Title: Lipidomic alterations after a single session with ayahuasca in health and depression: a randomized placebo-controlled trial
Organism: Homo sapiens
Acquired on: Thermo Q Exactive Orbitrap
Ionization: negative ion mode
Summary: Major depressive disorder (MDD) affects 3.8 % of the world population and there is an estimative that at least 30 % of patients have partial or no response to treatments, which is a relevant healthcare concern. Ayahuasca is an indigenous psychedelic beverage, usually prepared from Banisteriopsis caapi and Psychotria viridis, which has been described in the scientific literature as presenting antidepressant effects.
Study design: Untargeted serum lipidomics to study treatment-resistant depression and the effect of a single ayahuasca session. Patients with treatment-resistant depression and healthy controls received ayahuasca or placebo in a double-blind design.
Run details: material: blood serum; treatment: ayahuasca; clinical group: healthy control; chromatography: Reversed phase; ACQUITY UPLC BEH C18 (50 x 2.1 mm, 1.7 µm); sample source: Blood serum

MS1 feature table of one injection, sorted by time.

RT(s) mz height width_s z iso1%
789 526.988 1.9e5 8 - -
789 317.124 1.8e5 11 - -
789 309.205 1.6e5 6 - -
789 199.053 1.2e5 8 - -
790 519.240 2.0e5 4 - -
790 361.042 1.8e5 6 - -
790 592.281 1.6e5 9 - -
790 231.087 3.4e5 43 - -
790 207.066 1.8e5 11 - -
790 250.917 1.8e5 21 - -
790 496.313 1.6e5 5 - -
791 116.929 4.4e5 47 - -
791 141.011 4.1e5 8 - -
791 441.942 2.9e5 13 - -
791 277.936 2.1e5 33 - -
792 338.937 3.7e5 12 - -
792 224.023 3.1e5 20 - -
792 416.920 3.0e5 11 - -
792 163.040 2.3e5 6 - -
792 193.962 3.2e5 26 - -
792 443.045 2.6e5 21 - -
792 547.312 2.3e5 16 - -
792 365.956 2.1e5 13 - -
792 457.244 2.1e5 13 - -
792 197.082 1.9e5 22 - -
793 547.990 3.0e5 13 - -
793 479.322 2.4e5 10 - -
793 250.981 2.3e5 15 - -
793 247.119 2.3e5 25 - -
794 203.009 3.6e5 14 - -
794 209.067 3.6e5 29 - -
794 615.324 3.6e5 17 - -
794 141.061 2.5e5 33 - -
794 522.968 2.5e5 13 - -
795 742.539 4.2e5 11 1 48
795 100.934 3.6e5 36 - -
795 125.043 3.5e5 21 - -
795 364.978 3.3e5 7 - -
795 257.052 2.8e5 10 - -
795 307.998 2.8e5 17 - -
795 684.977 2.8e5 4 - -
795 241.071 2.7e5 44 - -
795 496.926 2.7e5 7 - -
795 240.059 2.5e5 6 - -
795 503.286 2.3e5 4 - -
795 255.049 2.3e5 10 - -
795 297.008 2.1e5 11 - -
795 431.030 2.0e5 6 - -
795 164.957 1.7e5 5 - -
795 390.001 4.3e5 11 - -
795 198.976 4.2e5 11 - -
795 225.995 3.5e5 15 - -
795 358.946 3.0e5 13 - -
795 449.098 2.7e5 10 - -
795 282.976 2.5e5 10 - -
795 340.934 2.3e5 9 - -
795 937.896 2.3e5 10 - -
795 475.254 2.0e5 7 - -
795 396.931 1.9e5 9 - -
796 287.045 4.5e5 21 - -
796 334.917 3.9e5 17 - -
796 301.078 3.8e5 24 - -
796 656.967 2.8e5 6 - -
796 376.954 2.7e5 17 - -
796 229.071 2.4e5 11 - -
796 150.056 2.2e5 4 - -
796 472.004 2.0e5 4 - -
797 541.973 4.2e5 17 - -
797 493.339 4.2e5 15 - -
797 414.923 3.7e5 16 - -
797 225.038 3.3e5 7 - -
797 243.087 3.1e5 44 - -
797 709.021 3.1e5 11 - -
797 315.040 2.0e5 6 - -
797 149.009 1.9e5 13 - -
797 489.271 1.9e5 11 - -
797 602.974 4.0e5 12 - -
797 242.028 2.0e5 6 - -
797 385.187 2.0e5 4 - -
797 355.285 2.0e5 9 - -
797 361.989 1.9e5 4 - -
798 286.003 3.4e5 24 - -
798 776.614 3.2e5 5 - -
798 778.587 2.6e5 5 - -
798 455.014 2.3e5 9 - -
798 197.963 2.1e5 6 - -
799 389.077 3.1e5 20 - -
799 678.957 2.5e5 6 - -
799 260.981 2.5e5 12 - -
799 241.056 2.4e5 10 - -
799 146.054 2.4e5 17 - -
799 529.038 2.2e5 4 - -
799 598.937 2.2e5 3 - -
799 229.045 2.1e5 7 - -
799 372.939 1.7e5 8 - -
800 209.004 3.7e5 14 - -
800 274.971 3.4e5 19 - -
800 385.002 2.7e5 21 - -
800 819.595 2.6e5 18 - -
800 551.032 2.5e5 13 - -
800 251.054 2.4e5 6 - -
800 412.950 2.3e5 12 - -
800 125.097 2.1e5 8 - -
800 450.000 2.1e5 6 - -
800 386.983 2.1e5 3 - -
800 199.061 2.7e5 14 - -
800 122.061 2.6e5 15 - -
800 385.043 1.8e5 6 - -
800 418.914 1.7e5 8 - -
801 183.033 2.6e5 11 - -
801 314.928 2.5e5 11 - -
801 141.053 2.4e5 13 - -
801 452.940 2.3e5 6 - -
801 692.998 2.3e5 9 - -
801 216.984 1.9e5 6 - -
801 425.053 1.4e5 7 - -
802 452.294 4.4e5 14 - -
802 342.949 4.1e5 11 - -
802 169.051 3.7e5 24 - -
802 129.976 3.5e5 14 - -
802 424.952 3.5e5 13 - -
802 483.001 3.1e5 13 - -
802 506.955 3.1e5 6 - -
802 623.976 2.9e5 14 - -
802 255.949 2.8e5 12 - -
802 500.939 2.7e5 6 - -
802 140.972 2.6e5 33 - -
802 189.007 2.4e5 20 - -
802 422.990 2.1e5 6 - -
802 543.284 1.8e5 14 - -
802 695.006 1.8e5 4 - -
802 369.968 1.6e5 6 - -
802 451.972 1.6e5 6 - -
802 208.935 3.6e5 13 - -
802 418.969 2.5e5 8 - -
802 516.952 1.8e5 11 - -
803 336.966 4.0e5 17 - -
803 309.032 3.8e5 33 - -
803 516.935 3.5e5 11 - -
803 258.984 3.4e5 37 - -
803 205.962 2.5e5 14 - -
803 270.975 2.2e5 9 - -
803 169.017 2.1e5 4 - -
804 178.943 4.3e5 13 - -
804 188.972 3.5e5 8 - -
804 366.033 2.9e5 21 - -
804 613.002 2.9e5 11 - -
804 510.967 2.6e5 11 - -
804 346.001 2.5e5 13 - -
804 434.981 2.5e5 5 - -
804 570.926 2.3e5 7 - -
804 140.973 2.1e5 13 - -
805 580.969 3.9e5 13 - -
805 213.077 3.7e5 11 - -
805 519.031 3.4e5 22 - -
805 832.912 3.3e5 11 - -
805 412.896 3.0e5 10 - -
805 361.980 2.8e5 8 - -
805 433.019 2.6e5 7 - -
805 260.946 2.5e5 9 - -
805 592.970 2.0e5 4 - -
805 126.905 1.4e5 15 - -
805 180.940 1.3e5 4 - -
805 688.988 4.2e5 7 - -
805 498.966 4.1e5 10 - -
805 361.990 4.0e5 10 - -
805 427.002 3.9e5 12 - -
805 206.980 2.7e5 15 - -
805 576.948 2.7e5 12 - -
805 492.961 2.6e5 12 - -
805 462.969 2.6e5 10 - -
805 352.978 2.5e5 4 - -
805 750.911 2.4e5 9 - -
805 196.952 2.3e5 19 - -
805 232.979 2.3e5 11 - -
805 351.951 1.9e5 10 - -
805 465.017 1.6e5 7 - -
806 502.988 3.2e5 9 - -
806 367.029 2.7e5 10 - -
807 590.938 4.0e5 9 - -
807 636.975 3.6e5 7 - -
807 510.918 3.4e5 8 - -
807 416.974 3.5e5 24 - -
807 344.039 3.4e5 18 - -
807 617.959 3.3e5 9 - -
807 682.012 2.9e5 10 - -
807 525.019 2.9e5 8 - -
807 584.991 2.7e5 9 - -
807 276.931 2.7e5 11 - -
807 508.937 2.4e5 8 - -
807 630.958 2.2e5 5 - -
807 785.007 1.9e5 17 - -
807 412.937 1.7e5 5 - -
808 748.920 4.4e5 9 - -
808 203.983 4.4e5 24 - -
808 554.971 4.3e5 12 - -
808 219.999 3.6e5 28 - -
808 351.016 3.5e5 16 - -
808 601.005 3.3e5 12 - -
808 712.962 2.5e5 8 - -
